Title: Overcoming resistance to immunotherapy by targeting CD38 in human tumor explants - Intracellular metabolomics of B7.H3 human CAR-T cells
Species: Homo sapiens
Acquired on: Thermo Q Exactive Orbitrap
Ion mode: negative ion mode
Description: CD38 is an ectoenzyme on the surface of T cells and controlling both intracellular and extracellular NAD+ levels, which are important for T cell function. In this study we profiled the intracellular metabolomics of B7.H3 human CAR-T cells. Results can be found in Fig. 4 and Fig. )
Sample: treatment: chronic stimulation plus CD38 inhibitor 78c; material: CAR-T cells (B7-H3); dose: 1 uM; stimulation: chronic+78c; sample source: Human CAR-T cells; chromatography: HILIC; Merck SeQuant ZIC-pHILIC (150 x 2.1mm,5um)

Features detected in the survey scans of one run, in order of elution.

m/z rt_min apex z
291.035 12.76 3.3e5 -
354.960 12.76 2.3e5 -
301.020 12.76 2.1e5 -
276.982 12.76 2.1e5 -
318.023 12.76 1.9e5 -
422.087 12.76 1.6e5 -
185.009 12.78 1.8e5 -
154.965 12.80 3.2e5 -
359.025 12.84 9.5e5 1
259.045 12.84 9.2e5 1
281.051 12.84 5.4e5 -
289.020 12.84 2.5e5 -
182.993 12.84 2.4e5 -
201.004 12.84 2.0e5 -
343.030 12.84 1.7e5 -
357.010 12.86 6.1e5 1
115.999 12.86 2.9e5 -
361.041 12.86 2.1e5 -
307.064 12.87 3.3e5 -
116.978 12.93 2.0e5 -
238.967 12.95 3.7e5 -
521.982 12.97 8.9e5 -
271.472 12.97 1.9e5 2
368.925 12.97 1.8e5 -
134.993 12.99 2.2e5 -
94.993 12.99 2.1e5 -
446.902 12.99 1.6e5 -
543.950 13.01 4.3e5 1
116.986 13.01 1.7e5 -
116.987 13.05 2.3e5 -
100.985 13.09 7.8e5 -
138.965 13.11 2.6e5 -
178.957 13.11 2.1e5 -
256.955 13.13 1.9e5 -
118.987 13.15 3.3e5 -
94.993 13.15 2.0e5 -
96.969 13.19 6.7e5 -
381.031 13.19 5.2e5 1
100.985 13.21 8.4e5 -
315.035 13.25 1.6e5 -
361.041 13.29 5.1e5 1
240.053 13.29 4.3e5 -
149.027 13.31 2.2e5 -
175.024 13.33 2.2e5 -
159.030 13.39 9.3e5 1
100.985 13.39 9.3e5 -
321.046 13.39 4.5e5 1
213.004 13.39 1.9e5 -
240.870 13.39 1.8e5 -
398.873 13.39 1.6e5 1
231.014 13.41 1.4e6 1
187.996 13.41 2.5e5 -
204.998 13.47 8.1e5 1
313.003 13.47 5.3e5 -
99.009 13.47 4.0e5 -
245.030 13.47 1.8e5 -
210.972 13.49 2.2e5 -
312.007 13.51 1.6e5 -
124.988 13.55 8.9e5 1
161.009 13.55 8.3e5 1
303.035 13.55 2.1e5 -
349.041 13.55 1.7e5 -
327.077 13.57 4.2e5 -
145.098 13.57 3.1e5 -
285.025 13.57 1.6e5 -
185.009 13.59 2.5e5 -
153.112 13.61 1.6e6 -
288.949 13.62 4.6e5 -
277.019 13.64 4.5e5 -
103.003 13.64 2.3e5 -
163.024 13.64 2.3e5 -
279.035 13.64 2.1e5 -
217.035 13.66 7.3e5 1
233.030 13.66 5.0e5 1
366.927 13.66 1.9e5 -
194.939 13.68 2.9e5 -
240.051 13.70 4.2e5 1
342.044 13.70 1.7e5 -
502.012 13.72 2.2e5 -
424.035 13.72 1.9e5 -
170.993 13.72 1.6e5 -
145.014 13.74 8.7e5 1
292.977 13.74 8.5e5 1
370.955 13.74 8.0e5 1
115.003 13.74 5.6e5 -
117.019 13.74 3.0e5 -
291.981 13.74 2.1e5 -
369.958 13.74 1.9e5 -
448.932 13.76 1.6e5 -
164.984 13.84 1.9e5 -
209.009 13.84 1.6e5 -
198.988 13.86 4.9e5 -
335.025 13.86 1.8e5 -
319.030 13.88 2.1e5 -
390.981 13.90 3.7e5 -
192.069 13.98 2.2e5 -
178.059 14.06 1.7e5 -
235.078 14.08 1.9e5 -
187.071 14.08 1.7e5 -
195.086 14.10 4.8e5 -
275.040 14.10 1.8e5 -
231.014 14.12 1.2e6 1
95.980 14.12 8.7e5 -
131.082 14.12 7.2e5 1
205.094 14.12 6.1e5 -
289.019 14.12 5.1e5 1
333.046 14.12 4.8e5 1
182.109 14.12 2.6e5 -
245.086 14.12 2.6e5 -
155.947 14.12 2.1e5 1
232.924 14.14 1.6e6 -
173.957 14.14 7.5e5 -
138.093 14.14 7.1e5 -
174.954 14.14 4.7e5 -
233.924 14.14 2.5e5 -
379.206 14.14 1.9e5 -
234.921 14.14 1.6e5 -
94.993 14.20 2.9e5 -
133.014 14.29 2.1e5 -
259.009 14.35 5.5e5 1
273.025 14.37 2.8e5 1
187.024 14.37 1.8e5 -
173.009 14.47 6.4e5 1
100.985 14.55 8.3e5 -
94.993 14.55 3.0e5 -
387.020 14.55 2.7e5 1
302.927 14.55 1.7e5 -
379.051 14.59 2.6e5 -
196.976 14.63 2.1e5 -
273.882 14.71 1.3e6 1
192.911 14.71 7.6e5 -
274.880 14.71 5.8e5 -
94.993 14.71 3.5e5 -
239.140 14.71 1.7e5 -
350.860 14.73 1.5e6 1
258.920 14.73 9.8e5 -
100.985 14.73 8.2e5 -
196.903 14.73 6.6e5 -
276.931 14.73 5.2e5 -
270.888 14.73 3.3e5 -
220.936 14.73 2.9e5 -
117.928 14.73 2.2e5 -
271.009 14.75 1.9e5 -
428.837 14.79 3.5e5 1
196.910 14.81 1.8e5 -
169.098 14.81 1.7e5 -
352.857 14.83 2.1e5 -
358.880 14.85 3.0e5 1
257.924 14.85 2.7e5 -
297.917 14.85 1.6e5 -
149.009 14.87 8.2e5 1
299.004 14.87 3.3e5 1
337.898 14.89 2.2e5 -
227.019 14.89 1.7e5 -
118.998 14.95 1.8e5 -
112.937 15.03 5.1e5 -
257.030 15.15 2.1e5 -
331.030 15.19 2.2e5 1
280.902 15.19 2.2e5 -
299.062 15.21 2.3e5 -
94.993 15.31 3.6e5 -
414.875 15.33 3.9e5 1
335.902 15.33 2.6e5 -
100.985 15.39 7.8e5 -
292.891 15.39 5.3e5 -
260.873 15.41 3.5e5 -
282.855 15.43 1.7e5 -
238.891 15.45 1.5e6 -
336.898 15.45 8.9e5 -
396.865 15.45 3.6e5 -
100.985 15.47 7.8e5 -
407.901 15.48 2.8e5 -
158.925 15.48 1.9e5 -
135.945 15.52 7.7e5 1
210.931 15.58 2.2e5 -
485.878 15.62 1.6e5 -
310.901 15.64 6.0e5 -
170.997 15.64 3.7e5 -
474.842 15.68 3.9e5 -
370.868 15.68 2.6e5 -
94.993 15.70 4.2e5 -
236.105 15.70 1.6e5 -
328.925 15.72 6.5e5 -
406.902 15.74 1.4e6 -
94.993 15.80 4.2e5 -
135.945 15.82 8.0e5 -
320.895 15.82 3.9e5 -
467.140 15.82 2.7e5 1
562.857 15.82 2.6e5 -
408.898 15.82 1.9e5 -
411.089 15.84 2.8e5 -
94.993 15.92 4.0e5 -
94.993 16.00 4.2e5 -
100.985 16.02 8.4e5 -
484.879 16.04 6.1e5 -
94.993 16.08 4.6e5 -
314.886 16.12 2.9e5 -
94.993 16.24 4.7e5 -
94.993 16.30 5.0e5 -
135.945 16.32 6.8e5 -
